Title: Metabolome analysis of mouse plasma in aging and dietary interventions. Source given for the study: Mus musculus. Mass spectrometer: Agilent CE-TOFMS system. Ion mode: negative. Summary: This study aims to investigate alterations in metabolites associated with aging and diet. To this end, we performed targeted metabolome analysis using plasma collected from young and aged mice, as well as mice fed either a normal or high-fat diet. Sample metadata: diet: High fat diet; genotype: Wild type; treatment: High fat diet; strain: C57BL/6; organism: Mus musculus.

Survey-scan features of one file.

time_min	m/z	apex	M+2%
13.31	92.313	3.2e3	-
13.31	92.347	3.1e3	-
13.31	62.030	2.4e3	-
13.31	123.993	2.0e3	-
13.32	59.949	7.8e3	-
13.33	58.900	4.3e3	-
13.33	61.299	2.1e3	-
13.34	65.997	1.4e3	-
13.35	120.408	4.3e3	-
13.35	60.767	3.0e3	-
13.35	61.144	2.5e3	-
13.35	61.317	2.0e3	-
13.35	118.520	1.8e3	-
13.35	61.586	1.7e3	-
13.36	61.126	2.6e3	-
13.36	61.162	2.4e3	-
13.36	681.036	2.3e3	-
13.36	61.263	2.1e3	-
13.36	61.490	1.8e3	-
13.37	61.244	2.2e3	-
13.39	92.474	2.3e3	-
13.40	60.527	3.9e3	-
13.40	92.336	3.3e3	-
13.40	61.938	1.4e3	-
13.41	61.285	2.2e3	-
13.41	106.021	1.9e3	-
13.42	120.173	6.8e3	-
13.42	58.682	4.1e3	-
13.43	120.281	5.0e3	-
13.43	120.657	3.3e3	-
13.43	92.503	2.0e3	-
13.43	118.438	1.9e3	-
13.45	60.708	3.3e3	-
13.45	121.432	1.9e3	-
13.46	60.808	3.0e3	-
13.47	61.112	2.7e3	-
13.47	152.059	1.9e3	-
13.49	58.971	4.3e3	-
13.49	92.441	2.6e3	-
13.49	194.988	2.5e3	-
13.50	119.885	7.5e3	-
13.51	120.332	4.9e3	-
13.51	61.427	1.8e3	-
13.51	61.893	1.3e3	-
13.52	106.021	1.8e3	-
13.53	60.166	7.0e3	-
13.54	199.967	2.4e3	-
13.55	344.976	1.4e3	-
13.57	124.035	2.2e3	-
13.59	91.004	4.6e3	-
13.61	60.184	6.7e3	-
13.61	682.024	1.6e3	-
13.62	144.990	2.1e3	-
13.62	123.993	1.7e3	-
13.62	61.586	1.6e3	-
13.63	59.959	7.7e3	-
13.63	60.486	4.0e3	-
13.63	118.476	1.9e3	-
13.63	106.025	1.8e3	-
13.63	61.614	1.6e3	-
13.63	61.705	1.5e3	-
13.64	194.988	2.5e3	-
13.64	61.281	2.0e3	-
13.64	61.536	1.7e3	-
13.64	121.657	1.5e3	-
13.64	121.804	1.4e3	-
13.66	58.687	4.3e3	-
13.66	58.918	3.9e3	-
13.66	118.059	1.7e3	-
13.68	57.035	4.1e3	-
13.68	61.577	1.6e3	-
13.69	120.753	2.9e3	-
13.69	120.932	2.4e3	-
13.69	194.983	2.3e3	-
13.69	73.030	1.5e3	-
13.70	119.987	5.9e3	-
13.70	62.027	2.3e3	-
13.71	61.545	1.6e3	-
13.72	120.204	5.9e3	-
13.72	710.050	5.1e3	-
13.72	120.523	3.7e3	-
13.72	186.041	2.9e3	-
13.73	89.320	3.2e3	-
13.73	120.913	2.4e3	-
13.73	118.362	1.8e3	-
13.74	121.278	2.1e3	-
13.74	61.824	1.5e3	-
13.75	120.971	2.2e3	-
13.75	121.227	2.0e3	-
13.75	85.031	1.7e3	-
13.76	92.397	2.8e3	-
13.78	106.025	1.7e3	-
13.78	118.590	1.7e3	-
13.78	118.881	1.6e3	-
13.79	61.399	1.8e3	-
13.80	77.023	1.5e3	-
13.81	194.984	2.4e3	-
13.81	118.856	1.5e3	-
13.82	120.529	3.6e3	-
13.82	122.036	2.7e3	-
13.83	120.676	3.1e3	-
13.83	62.024	2.2e3	-
13.84	135.032	3.1e3	-
13.85	119.930	6.6e3	-
13.88	92.313	3.6e3	-
13.89	120.319	4.9e3	-
13.89	61.089	3.0e3	-
13.90	58.678	3.9e3	-
13.90	61.700	1.6e3	-
13.91	61.363	1.9e3	-
13.93	121.278	2.1e3	-
13.93	61.345	2.1e3	-
13.96	60.795	2.9e3	-
13.98	61.591	1.6e3	-
13.98	61.554	1.6e3	-
13.98	121.701	1.5e3	-
13.99	66.000	1.3e3	-
14.00	58.731	4.2e3	-
14.00	60.509	4.0e3	-
14.00	92.503	2.2e3	-
14.00	137.043	1.9e3	-
14.00	61.673	1.5e3	-
14.00	61.764	1.5e3	-
14.01	121.380	1.9e3	-
14.01	61.418	1.9e3	-
14.01	121.752	1.4e3	-
14.02	60.166	6.9e3	-
14.02	58.749	4.1e3	-
14.02	60.844	2.6e3	-
14.02	121.304	2.0e3	-
14.03	61.094	2.9e3	-
14.03	80.012	1.4e3	-
14.04	120.753	2.8e3	-
14.04	122.041	2.4e3	-
14.04	106.021	1.8e3	-
14.04	123.990	1.6e3	-
14.06	120.587	3.3e3	-
14.06	94.992	2.1e3	-
14.06	121.611	1.6e3	-
14.09	682.022	1.5e3	-
14.10	119.981	6.1e3	-
14.11	58.954	4.9e3	-
14.11	120.325	4.7e3	-
14.11	122.036	2.6e3	-
14.12	194.984	2.5e3	-
14.14	121.278	2.1e3	-
14.15	144.991	2.2e3	-
14.18	61.190	2.4e3	-
14.18	62.028	2.2e3	-
14.19	60.166	6.9e3	-
14.19	58.594	3.7e3	-
14.19	118.349	2.0e3	-
14.19	92.660	1.5e3	-
14.20	61.335	2.0e3	-
14.20	121.598	1.6e3	-
14.20	64.992	1.4e3	-
14.21	118.577	1.7e3	-
14.22	124.035	2.1e3	-
14.22	118.198	2.0e3	-
14.23	60.184	6.7e3	-
14.23	60.206	6.4e3	-
14.23	60.351	5.0e3	-
14.23	120.900	2.4e3	-
14.23	194.988	2.2e3	-
14.23	94.991	1.9e3	-
14.25	58.687	4.3e3	-
14.25	120.945	2.5e3	-
14.25	123.993	1.8e3	-
14.25	118.609	1.7e3	-
14.25	61.732	1.6e3	-
14.27	134.043	2.9e3	-
14.27	77.023	1.6e3	-
14.27	121.952	1.4e3	-
14.31	119.988	6.1e3	-
14.31	120.856	2.6e3	-
14.31	61.746	1.5e3	-
14.33	60.745	3.0e3	-
14.33	61.513	1.8e3	-
14.34	119.924	6.6e3	-
14.34	194.984	2.9e3	-
14.34	121.521	1.7e3	-
14.37	92.246	4.4e3	-
14.37	144.995	2.2e3	-
14.37	77.022	1.7e3	-
14.38	120.172	6.9e3	-
14.38	118.970	1.6e3	-
14.38	61.948	1.4e3	-
14.39	118.160	2.0e3	-
14.40	120.562	3.4e3	-
14.40	120.804	2.8e3	-
14.40	120.977	2.4e3	-
14.41	58.673	3.7e3	-
14.43	115.038	3.9e3	-
14.44	58.555	3.1e3	-
14.45	120.274	5.3e3	-
14.45	121.316	2.1e3	-
14.48	123.992	1.9e3	-
14.48	61.828	1.6e3	-
14.49	118.387	1.8e3	-
14.49	121.791	1.4e3	-
